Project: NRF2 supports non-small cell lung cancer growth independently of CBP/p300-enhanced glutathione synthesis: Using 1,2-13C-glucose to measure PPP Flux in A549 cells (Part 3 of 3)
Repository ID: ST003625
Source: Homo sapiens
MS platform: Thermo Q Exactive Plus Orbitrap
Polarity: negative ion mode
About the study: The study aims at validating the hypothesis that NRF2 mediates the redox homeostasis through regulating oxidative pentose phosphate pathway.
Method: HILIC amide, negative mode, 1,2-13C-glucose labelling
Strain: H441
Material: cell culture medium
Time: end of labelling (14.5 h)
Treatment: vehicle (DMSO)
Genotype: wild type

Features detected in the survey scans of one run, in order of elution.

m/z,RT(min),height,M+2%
116.968,5.48,1.1e5,-
155.063,5.48,8.5e4,-
325.311,5.48,7.9e4,-
226.875,5.48,8.0e4,-
116.923,5.49,1.3e5,-
134.046,5.49,4.9e5,-
125.899,5.49,3.2e5,-
116.887,5.49,1.2e5,-
216.992,5.49,8.9e4,-
278.000,5.50,9.2e5,-
290.894,5.50,1.2e5,-
248.846,5.50,7.7e4,-
120.020,5.50,1.9e5,-
324.914,5.51,8.0e4,-
123.901,5.52,7.4e5,-
116.968,5.53,1.2e5,-
218.963,5.53,9.1e4,-
116.923,5.53,1.1e5,-
155.063,5.53,1.0e5,-
283.046,5.53,8.3e4,-
226.876,5.54,1.1e5,-
217.011,5.54,1.4e5,-
146.965,5.55,3.9e5,-
116.923,5.55,1.1e5,-
132.867,5.55,1.1e5,-
155.008,5.56,1.2e5,-
218.998,5.57,1.0e5,-
125.899,5.57,3.1e5,-
169.876,5.58,2.0e5,-
327.086,5.58,1.3e5,-
120.021,5.58,1.9e5,-
237.030,5.59,8.3e4,-
216.992,5.59,7.7e4,-
352.928,5.59,7.7e4,-
288.291,5.60,1.2e5,-
137.939,5.61,5.6e5,-
217.011,5.61,1.4e5,-
116.933,5.61,4.8e5,-
116.923,5.62,1.0e5,-
120.015,5.64,1.9e5,-
155.063,5.64,1.0e5,-
269.212,5.64,8.3e4,-
169.876,5.65,1.9e5,-
155.009,5.65,9.5e4,-
174.992,5.65,1.9e5,-
120.021,5.65,1.5e5,-
154.940,5.65,8.5e4,-
116.933,5.66,4.4e5,-
125.899,5.68,2.7e5,-
116.933,5.68,4.6e5,-
137.026,5.68,1.1e5,-
356.049,5.68,8.2e4,-
116.887,5.69,1.0e5,-
135.944,5.70,1.0e6,-
76.969,5.70,1.4e5,-
116.933,5.71,4.0e5,-
169.876,5.71,1.8e5,-
125.899,5.72,2.2e5,-
137.026,5.73,8.8e4,-
116.933,5.73,4.3e5,-
136.990,5.73,4.7e5,-
155.063,5.73,9.8e4,-
116.968,5.74,9.2e4,-
169.876,5.75,1.7e5,-
217.011,5.75,1.5e5,-
248.987,5.75,9.0e4,-
362.399,5.75,8.5e4,-
155.007,5.75,1.1e5,-
125.899,5.78,3.0e5,-
255.196,5.78,8.1e4,-
116.933,5.79,4.4e5,-
425.123,5.79,2.8e5,-
369.097,5.79,1.4e5,-
60.019,5.80,2.3e5,-
137.026,5.80,9.6e4,-
60.031,5.80,1.5e5,-
155.063,5.80,9.3e4,-
116.968,5.80,7.9e4,-
398.123,5.81,3.8e5,-
61.019,5.81,1.5e5,-
354.086,5.82,9.5e4,-
169.876,5.83,1.6e5,-
217.011,5.83,1.3e5,-
155.064,5.83,8.8e4,-
61.971,5.85,2.1e5,-
154.939,5.85,8.5e4,-
65.013,5.87,8.8e5,-
123.901,5.87,8.7e5,-
125.899,5.87,3.0e5,-
155.063,5.87,9.9e4,-
496.160,5.87,8.2e4,-
136.990,5.87,4.6e5,-
155.008,5.87,1.0e5,-
399.126,5.87,8.4e4,-
211.170,5.88,7.7e4,-
226.985,5.89,8.7e4,-
125.899,5.89,3.1e5,-
217.011,5.90,1.3e5,-
469.160,5.90,1.3e5,-
186.076,5.91,1.7e5,-
169.876,5.91,1.6e5,-
173.103,5.93,2.6e5,-
125.899,5.93,2.8e5,-
196.054,5.93,1.4e5,-
207.032,5.93,8.2e4,-
250.024,5.93,7.9e4,-
184.993,5.93,7.8e4,-
94.979,5.94,1.1e6,-
224.989,5.94,5.0e5,-
88.987,5.95,1.1e5,-
169.876,5.96,1.6e5,-
217.011,5.97,1.3e5,-
159.938,5.97,1.5e5,-
76.969,5.97,9.6e4,-
135.944,5.97,6.4e5,-
127.896,5.97,1.6e5,-
155.063,5.97,9.8e4,-
125.899,5.99,2.8e5,-
154.938,6.00,1.0e5,-
155.007,6.00,1.0e5,-
135.944,6.01,8.7e5,-
76.969,6.01,1.2e5,-
169.876,6.02,1.7e5,-
125.899,6.04,2.6e5,-
383.567,6.04,1.0e5,-
116.933,6.05,4.4e5,-
116.967,6.05,7.9e4,-
243.368,6.05,1.1e5,-
125.899,6.06,2.2e5,-
383.066,6.06,2.1e5,-
311.169,6.06,1.7e5,-
116.933,6.07,4.0e5,-
125.899,6.08,2.0e5,-
483.838,6.08,8.4e4,-
116.933,6.09,4.2e5,-
365.054,6.09,3.2e5,-
61.020,6.09,1.5e5,-
155.063,6.09,1.1e5,-
288.040,6.09,8.2e4,-
377.396,6.09,2.5e5,-
282.795,6.09,1.4e5,-
279.000,6.10,1.1e5,-
116.968,6.10,1.1e5,-
384.724,6.10,9.3e4,-
383.317,6.11,2.0e5,-
60.031,6.11,1.5e5,-
125.899,6.11,2.0e5,-
123.901,6.13,6.2e5,-
511.759,6.13,8.0e4,-
116.933,6.13,4.3e5,-
217.011,6.13,1.4e5,-
76.969,6.13,1.2e5,-
112.954,6.13,2.8e5,-
377.731,6.13,1.4e5,-
116.886,6.13,1.2e5,-
154.938,6.13,1.1e5,-
306.452,6.13,8.0e4,-
137.026,6.14,1.1e5,-
511.090,6.14,7.8e4,-
76.969,6.16,1.3e5,-
125.899,6.16,2.2e5,-
365.555,6.16,2.0e5,-
410.083,6.16,1.1e5,-
116.933,6.17,4.6e5,-
116.923,6.17,1.1e5,-
282.544,6.18,1.3e5,-
132.867,6.18,8.8e4,-
217.011,6.18,1.7e5,-
169.876,6.18,1.2e5,-
155.007,6.18,1.1e5,-
288.040,6.19,1.2e5,-
116.923,6.20,9.8e4,-
137.026,6.20,9.4e4,-
65.013,6.21,1.0e6,-
325.967,6.21,8.3e4,-
116.933,6.21,4.1e5,-
76.969,6.21,1.4e5,-
364.562,6.21,9.4e4,-
384.389,6.22,1.7e5,-
282.795,6.22,1.1e5,-
155.063,6.22,1.0e5,-
146.907,6.22,1.1e5,-
273.891,6.22,9.1e4,-
243.033,6.23,2.2e5,-
60.001,6.23,1.3e5,-
154.940,6.23,1.1e5,-
116.887,6.23,1.1e5,-
243.368,6.24,9.8e4,-
172.965,6.24,8.0e4,-
116.933,6.25,4.0e5,-
125.899,6.25,2.0e5,-
134.046,6.25,5.3e5,-
116.968,6.25,1.2e5,-
342.925,6.25,7.7e4,-
120.020,6.26,1.4e5,-
377.062,6.27,3.8e5,-
328.046,6.27,1.2e5,-
129.055,6.27,3.7e5,-
142.019,6.28,3.8e5,-
388.562,6.28,8.8e4,-
